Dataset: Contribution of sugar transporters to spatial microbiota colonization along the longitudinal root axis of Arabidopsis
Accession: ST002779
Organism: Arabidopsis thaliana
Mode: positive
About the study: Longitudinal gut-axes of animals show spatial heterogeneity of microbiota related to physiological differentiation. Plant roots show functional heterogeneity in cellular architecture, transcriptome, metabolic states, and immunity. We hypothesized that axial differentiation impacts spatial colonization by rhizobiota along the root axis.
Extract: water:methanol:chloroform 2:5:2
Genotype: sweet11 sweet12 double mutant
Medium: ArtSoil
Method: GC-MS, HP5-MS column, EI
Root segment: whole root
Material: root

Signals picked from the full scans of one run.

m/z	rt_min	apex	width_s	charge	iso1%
266.1	12.27	4.5e3	2	-	-
119.0	12.27	2.8e3	3	-	-
185.1	12.28	2.3e4	2	1	15
69.0	12.28	2.1e4	4	-	-
110.1	12.28	2.1e4	2	1	11
83.1	12.28	1.6e4	2	-	-
82.1	12.28	1.3e4	2	-	-
108.1	12.28	1.2e4	2	-	-
97.1	12.28	1.1e4	2	-	-
100.1	12.28	1.0e4	2	-	-
94.1	12.28	9.8e3	2	-	-
136.1	12.28	8.5e3	2	-	-
67.0	12.28	8.0e3	2	-	-
80.1	12.28	7.3e3	2	-	-
95.1	12.28	7.2e3	2	-	-
122.1	12.28	7.1e3	2	1	17
93.0	12.28	6.4e3	2	-	-
109.1	12.28	5.7e3	2	-	-
68.0	12.28	4.5e3	2	-	-
146.0	12.28	3.6e3	3	-	-
63.0	12.28	3.0e3	2	-	-
121.1	12.28	2.8e3	2	-	-
170.1	12.28	8.0e3	2	-	-
145.1	12.28	3.0e3	3	-	-
87.0	12.28	3.5e3	3	-	-
180.0	12.32	4.1e3	2	1	16
214.1	12.33	3.1e3	2	-	-
305.1	12.33	2.7e3	2	1	29
216.1	12.33	2.0e4	2	-	-
231.1	12.33	1.2e4	2	1	23
303.1	12.33	1.0e4	2	-	-
218.1	12.33	9.8e3	2	1	24
172.1	12.33	6.3e3	2	-	-
114.1	12.33	5.4e3	2	-	-
213.1	12.33	5.0e3	2	-	-
116.1	12.33	4.0e3	2	-	-
304.1	12.33	3.7e3	2	-	-
202.0	12.33	3.6e3	2	-	-
205.0	12.33	2.8e3	2	-	-
217.1	12.34	1.0e4	2	-	-
141.0	12.34	4.0e3	2	-	-
203.0	12.34	2.7e3	2	-	-
86.0	12.34	3.1e3	3	-	-
204.1	12.35	8.2e3	2	-	-
175.1	12.35	5.5e3	3	-	-
333.1	12.35	4.4e3	1	1	35
89.0	12.35	3.1e3	3	-	-
174.1	12.35	2.4e4	2	-	-
197.1	12.35	4.1e3	3	-	-
286.1	12.35	3.0e3	2	-	-
176.1	12.35	2.5e3	2	-	-
377.1	12.37	6.2e3	2	1	27
285.0	12.37	3.7e3	2	-	-
397.2	12.37	7.5e3	2	1	38
246.1	12.37	2.5e3	2	1	29
129.0	12.38	6.7e3	3	-	-
117.0	12.38	1.3e4	2	-	-
226.1	12.38	3.7e3	1	-	-
145.0	12.38	3.1e3	2	-	-
257.2	12.38	1.3e4	2	1	20
132.0	12.39	4.9e3	3	-	-
211.0	12.41	4.1e3	3	-	-
283.0	12.41	3.0e3	3	-	-
214.1	12.44	6.1e3	2	1	22
591.2	12.47	2.8e3	2	-	-
326.1	12.47	7.8e3	2	-	-
327.0	12.47	4.6e3	4	-	-
341.0	12.47	4.4e3	2	1	36
271.0	12.48	2.6e3	2	-	-
232.0	12.49	2.9e3	2	-	-
221.1	12.50	1.7e4	4	1	24
281.0	12.50	1.4e4	3	1	30
401.0	12.50	1.2e4	2	1	40
415.0	12.50	4.7e3	4	1	44
245.1	12.50	1.5e4	2	1	21
231.1	12.50	5.7e3	2	-	-
267.0	12.50	4.7e3	2	-	-
205.1	12.54	4.6e3	7	1	25
243.1	12.55	1.1e4	2	-	-
189.0	12.55	3.4e3	6	-	-
335.1	12.55	2.7e3	3	1	35
306.1	12.55	2.5e3	2	-	-
217.1	12.55	8.3e3	3	-	-
244.1	12.55	3.3e3	2	-	-
307.1	12.63	7.2e3	2	1	33
275.1	12.64	2.7e3	2	1	32
245.1	12.65	8.6e3	4	-	-
261.0	12.66	2.5e3	2	-	-
171.0	12.66	3.6e3	3	-	-
130.0	12.67	1.7e4	2	-	-
72.1	12.67	1.2e4	2	-	-
144.0	12.67	1.1e4	2	-	-
244.1	12.67	8.2e3	2	-	-
102.0	12.67	6.5e3	2	-	-
146.1	12.67	6.5e3	3	-	-
84.0	12.67	4.7e3	2	-	-
200.0	12.67	2.7e3	2	-	-
156.0	12.67	2.5e3	3	-	-
333.1	12.67	2.3e4	2	1	32
149.0	12.67	2.2e4	3	1	15
348.2	12.67	2.2e4	2	1	34
115.1	12.67	2.2e4	2	-	-
215.1	12.67	2.1e4	2	-	-
243.1	12.67	1.7e4	2	-	-
204.1	12.67	1.7e4	2	-	-
114.1	12.67	1.6e4	2	-	-
118.1	12.67	1.5e4	2	-	-
134.0	12.67	1.5e4	2	-	-
216.1	12.67	1.5e4	2	-	-
259.1	12.67	1.4e4	2	-	-
128.0	12.67	1.3e4	2	-	-
172.1	12.67	1.3e4	2	-	-
203.1	12.67	1.3e4	2	-	-
316.1	12.67	9.4e3	2	-	-
169.0	12.67	9.0e3	2	-	-
101.0	12.67	8.8e3	2	-	-
214.1	12.67	8.3e3	2	-	-
174.1	12.67	8.3e3	2	-	-
129.0	12.67	7.5e3	2	-	-
305.1	12.67	7.2e3	2	1	34
191.0	12.67	6.1e3	2	-	-
205.1	12.67	5.1e3	3	-	-
221.0	12.67	4.9e3	5	-	-
242.1	12.67	4.6e3	2	-	-
70.0	12.67	4.4e3	2	-	-
229.1	12.67	4.3e3	2	-	-
98.0	12.67	4.1e3	2	-	-
86.0	12.67	4.1e3	2	-	-
206.1	12.67	4.0e3	2	-	-
119.0	12.67	3.7e3	2	-	-
317.1	12.67	3.5e3	2	-	-
90.0	12.67	3.5e3	2	-	-
199.0	12.67	3.5e3	2	-	-
113.0	12.67	3.1e3	2	-	-
363.1	12.67	3.0e3	2	1	35
140.1	12.67	3.0e3	2	-	-
99.0	12.67	3.0e3	2	-	-
163.0	12.67	3.0e3	2	-	-
201.0	12.67	3.0e3	2	-	-
154.0	12.67	2.8e3	2	-	-
87.0	12.67	2.8e3	2	-	-
145.0	12.67	2.8e3	2	-	-
157.0	12.67	2.6e3	2	-	-
217.1	12.67	2.2e4	2	-	-
103.0	12.67	1.7e4	3	1	14
246.1	12.67	5.9e3	3	-	-
260.1	12.67	5.4e3	2	-	-
125.0	12.67	4.8e3	2	-	-
61.0	12.67	4.0e3	2	-	-
262.1	12.67	3.8e3	2	-	-
158.0	12.67	3.8e3	2	-	-
173.0	12.67	3.4e3	2	-	-
170.1	12.67	3.4e3	2	-	-
135.0	12.67	3.0e3	2	-	-
336.1	12.68	4.0e3	2	1	28
271.0	12.68	6.9e3	1	-	-
408.2	12.68	4.3e3	2	-	-
308.1	12.68	2.5e3	2	-	-
451.1	12.69	4.3e3	2	1	34
174.1	12.75	5.8e3	2	-	-
231.1	12.77	3.0e3	2	-	-
189.0	12.82	7.7e3	2	-	-
307.1	12.82	2.0e4	2	1	31
205.1	12.82	5.2e3	3	-	-
277.1	12.82	4.6e3	2	-	-
204.0	12.84	4.6e3	4	-	-
84.1	12.86	2.4e4	2	-	-
83.1	12.86	2.1e4	2	-	-
90.1	12.86	2.0e4	2	-	-
158.1	12.86	1.9e4	2	1	20
145.1	12.86	7.9e3	2	-	-
139.1	12.86	7.8e3	2	-	-
160.0	12.86	7.8e3	2	1	16
115.0	12.86	7.1e3	2	-	-
140.0	12.86	5.9e3	2	-	-
113.1	12.86	5.0e3	2	-	-
186.0	12.86	4.4e3	2	-	-
91.0	12.86	4.2e3	3	-	-
141.0	12.86	2.6e3	5	-	-
229.1	12.86	1.9e4	2	-	-
74.1	12.86	1.7e4	2	-	-
275.1	12.86	1.3e4	2	1	22
230.1	12.86	9.3e3	2	-	-
172.1	12.86	7.7e3	2	-	-
258.1	12.86	6.0e3	2	-	-
142.0	12.86	5.7e3	2	-	-
132.0	12.86	5.6e3	2	-	-
231.1	12.86	4.8e3	2	-	-
61.0	12.86	4.1e3	2	-	-
185.0	12.86	3.9e3	2	-	-
171.0	12.86	3.4e3	6	-	-
87.0	12.86	2.9e3	2	-	-
290.1	12.86	2.6e3	2	-	-
257.1	12.86	5.4e3	2	-	-
243.1	12.86	3.3e3	2	-	-
220.0	12.87	5.0e3	2	-	-
224.1	12.89	5.4e3	2	1	26
166.0	12.90	7.9e3	2	-	-
146.1	12.90	5.0e3	8	-	-
181.1	12.90	4.9e3	2	-	-
